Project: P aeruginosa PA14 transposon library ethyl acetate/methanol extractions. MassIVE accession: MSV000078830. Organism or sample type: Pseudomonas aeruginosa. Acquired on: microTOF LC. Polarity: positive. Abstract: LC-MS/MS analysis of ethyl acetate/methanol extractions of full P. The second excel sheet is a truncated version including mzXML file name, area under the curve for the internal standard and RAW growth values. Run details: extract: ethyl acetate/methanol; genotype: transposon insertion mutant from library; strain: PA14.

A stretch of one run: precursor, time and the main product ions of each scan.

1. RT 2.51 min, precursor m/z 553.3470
[167.084,9]
[183.149,15]
[184.110,10]
[211.147,18]
[212.105,46]
[229.157,100]
[230.160,12]
[239.141,8]
[267.136,12]
[309.148,25]
[325.188,27]
[326.184,7]
[343.197,11]
[440.250,25]

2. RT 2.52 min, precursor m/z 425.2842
[70.065,15]
[86.098,11]
[98.062,8]
[116.071,18]
[120.081,10]
[169.136,100]
[183.148,95]
[197.130,52]
[211.146,65]
[212.155,17]
[215.143,94]
[284.128,8]
[310.219,13]
[312.197,23]

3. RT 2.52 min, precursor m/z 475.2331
[139.087,10]
[155.122,9]
[171.081,35]
[201.067,9]
[212.105,9]
[217.142,20]
[219.079,16]
[229.155,100]
[230.161,18]
[233.076,13]
[259.144,9]
[279.152,13]
[344.134,9]
[400.162,10]

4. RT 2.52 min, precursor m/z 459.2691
[70.066,10]
[98.058,8]
[157.100,4]
[166.089,5]
[169.135,44]
[170.130,5]
[197.128,23]
[212.102,4]
[215.139,4]
[229.156,12]
[263.141,100]
[264.144,18]
[360.192,72]
[361.192,10]

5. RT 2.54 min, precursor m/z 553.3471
[167.082,9]
[183.152,13]
[184.111,7]
[195.078,8]
[211.146,17]
[212.106,53]
[229.157,100]
[230.159,12]
[267.136,10]
[309.146,21]
[325.188,25]
[326.178,10]
[343.197,12]
[440.250,24]

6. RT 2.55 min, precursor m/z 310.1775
[70.065,14]
[84.081,21]
[104.056,27]
[116.074,9]
[120.080,21]
[130.088,14]
[135.088,9]
[147.113,43]
[181.103,20]
[217.139,58]
[226.153,17]
[244.165,100]
[254.120,12]
[300.169,18]

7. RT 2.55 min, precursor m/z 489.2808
[86.097,11]
[116.071,16]
[120.085,14]
[136.076,32]
[183.151,30]
[211.146,54]
[212.146,13]
[229.153,15]
[233.133,100]
[245.130,33]
[261.123,46]
[263.140,21]
[279.134,23]
[376.182,16]

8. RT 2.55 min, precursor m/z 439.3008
[70.066,7]
[86.101,5]
[98.060,9]
[116.074,4]
[167.156,4]
[183.150,56]
[184.153,8]
[211.146,31]
[212.148,6]
[213.149,3]
[229.156,100]
[230.162,10]
[326.209,75]
[327.212,16]

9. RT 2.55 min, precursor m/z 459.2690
[70.067,9]
[98.062,4]
[126.058,5]
[166.081,6]
[167.117,5]
[169.136,34]
[170.137,4]
[195.114,9]
[197.129,17]
[229.159,4]
[263.141,100]
[264.144,32]
[360.193,82]
[361.194,19]

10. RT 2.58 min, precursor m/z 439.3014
[70.065,10]
[86.097,11]
[98.061,5]
[116.073,4]
[167.153,4]
[183.151,39]
[184.153,4]
[195.116,4]
[211.147,40]
[212.148,4]
[229.157,100]
[230.157,16]
[326.210,92]
[327.213,12]

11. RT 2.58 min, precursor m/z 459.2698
[70.068,5]
[98.062,5]
[169.135,38]
[195.115,5]
[197.131,20]
[198.132,5]
[205.103,3]
[213.132,2]
[229.159,4]
[263.142,100]
[264.142,14]
[348.186,4]
[360.193,71]
[361.193,12]

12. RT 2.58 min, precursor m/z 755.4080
[184.109,18]
[212.105,100]
[226.121,14]
[229.156,98]
[230.157,19]
[309.151,13]
[316.157,9]
[343.202,10]
[355.166,8]
[413.199,14]
[440.251,91]
[441.255,17]
[472.238,10]
[528.238,9]

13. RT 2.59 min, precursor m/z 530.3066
[86.097,6]
[120.080,7]
[127.086,12]
[130.068,6]
[155.080,24]
[217.141,10]
[229.156,100]
[230.159,10]
[231.163,6]
[245.132,13]
[286.178,10]
[302.148,8]
[357.214,8]
[383.220,8]

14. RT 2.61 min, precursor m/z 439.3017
[70.067,12]
[86.097,10]
[98.061,9]
[126.055,4]
[167.122,3]
[183.152,36]
[184.154,5]
[211.146,32]
[212.146,3]
[229.156,100]
[230.161,10]
[324.231,3]
[326.208,64]
[327.211,9]

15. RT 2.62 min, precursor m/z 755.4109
[86.098,8]
[167.084,12]
[184.108,15]
[195.077,9]
[203.071,8]
[212.104,79]
[213.107,9]
[229.156,100]
[230.160,13]
[309.148,8]
[316.153,12]
[440.252,74]
[441.253,20]
[527.249,8]

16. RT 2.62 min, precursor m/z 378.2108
[70.066,20]
[86.099,19]
[157.066,35]
[158.066,16]
[167.084,58]
[175.070,14]
[183.142,20]
[184.112,22]
[195.077,15]
[203.067,35]
[212.104,44]
[229.156,100]
[309.153,15]
[316.150,15]

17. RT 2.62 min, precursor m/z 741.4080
[155.084,15]
[183.150,32]
[211.139,11]
[217.135,9]
[230.117,100]
[268.169,15]
[337.229,25]
[365.217,27]
[366.224,12]
[484.288,30]
[485.296,13]
[512.286,41]
[513.289,17]
[594.323,15]

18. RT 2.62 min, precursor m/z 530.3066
[86.098,11]
[127.085,15]
[150.075,5]
[155.085,33]
[183.146,6]
[206.050,8]
[213.120,6]
[217.131,10]
[218.144,9]
[229.157,100]
[269.161,6]
[286.183,15]
[383.234,25]
[388.669,6]

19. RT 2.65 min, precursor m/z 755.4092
[86.094,5]
[167.081,9]
[184.110,8]
[203.065,5]
[212.104,58]
[229.157,100]
[230.157,9]
[300.125,8]
[316.155,8]
[354.168,5]
[423.225,5]
[440.251,39]
[441.255,14]
[527.244,5]

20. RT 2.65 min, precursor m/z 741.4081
[155.082,73]
[217.136,54]
[230.117,92]
[240.166,23]
[252.142,24]
[285.200,25]
[302.150,22]
[337.227,40]
[365.228,30]
[484.290,49]
[512.290,100]
[513.291,31]
[594.325,39]
[741.402,53]

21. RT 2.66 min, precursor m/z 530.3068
[120.080,6]
[127.087,8]
[155.084,26]
[156.084,8]
[159.092,5]
[199.182,5]
[217.131,10]
[229.155,100]
[230.154,7]
[245.132,8]
[284.132,10]
[286.179,7]
[302.150,10]
[383.225,13]

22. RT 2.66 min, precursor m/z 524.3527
[70.068,7]
[116.074,11]
[169.136,100]
[185.093,6]
[185.164,7]
[197.126,31]
[211.142,7]
[213.160,28]
[215.138,9]
[229.159,7]
[310.210,11]
[311.217,6]
[312.191,17]
[326.206,11]

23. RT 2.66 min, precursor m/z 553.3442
[141.101,8]
[155.122,5]
[183.140,10]
[185.093,7]
[200.142,16]
[211.141,8]
[213.121,9]
[229.156,99]
[230.157,10]
[244.130,10]
[309.151,7]
[326.205,100]
[327.211,18]
[344.183,7]

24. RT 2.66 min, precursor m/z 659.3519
[141.109,10]
[142.102,12]
[169.097,30]
[199.107,14]
[227.102,35]
[229.126,15]
[245.120,20]
[298.153,9]
[316.167,16]
[326.171,9]
[344.184,100]
[345.188,22]
[491.252,19]
[657.334,9]

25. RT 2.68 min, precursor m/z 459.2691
[70.070,4]
[98.061,8]
[167.117,6]
[169.138,22]
[170.138,5]
[195.115,5]
[197.130,12]
[217.118,3]
[243.136,3]
[263.141,100]
[264.143,8]
[360.195,39]
[361.194,6]
[365.221,3]

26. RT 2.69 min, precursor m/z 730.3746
[70.068,6]
[147.116,5]
[167.082,6]
[217.137,28]
[226.156,15]
[227.166,4]
[243.084,4]
[244.168,100]
[245.165,10]
[340.135,23]
[391.242,4]
[459.208,8]
[488.282,12]
[489.288,4]

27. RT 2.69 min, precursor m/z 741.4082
[120.082,28]
[155.079,22]
[183.151,45]
[230.115,100]
[240.174,27]
[245.125,42]
[285.200,21]
[337.222,69]
[338.224,28]
[365.223,69]
[415.214,22]
[484.291,89]
[512.282,72]
[513.279,31]

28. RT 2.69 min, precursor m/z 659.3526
[141.102,16]
[169.098,44]
[199.110,19]
[227.105,26]
[229.121,23]
[230.108,8]
[244.131,9]
[298.156,13]
[316.168,18]
[326.201,10]
[344.183,100]
[345.183,21]
[491.245,9]
[659.343,17]

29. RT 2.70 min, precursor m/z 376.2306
[70.068,17]
[103.051,9]
[120.083,48]
[132.104,11]
[163.064,9]
[185.093,14]
[208.109,9]
[229.155,100]
[230.160,20]
[245.128,9]
[279.133,12]
[283.140,10]
[308.132,10]
[331.668,9]

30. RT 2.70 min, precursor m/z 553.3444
[126.058,8]
[167.117,7]
[183.135,11]
[195.117,13]
[200.142,9]
[201.123,10]
[212.095,8]
[214.123,8]
[229.155,95]
[244.121,11]
[247.118,9]
[326.209,100]
[327.216,20]
[439.178,7]
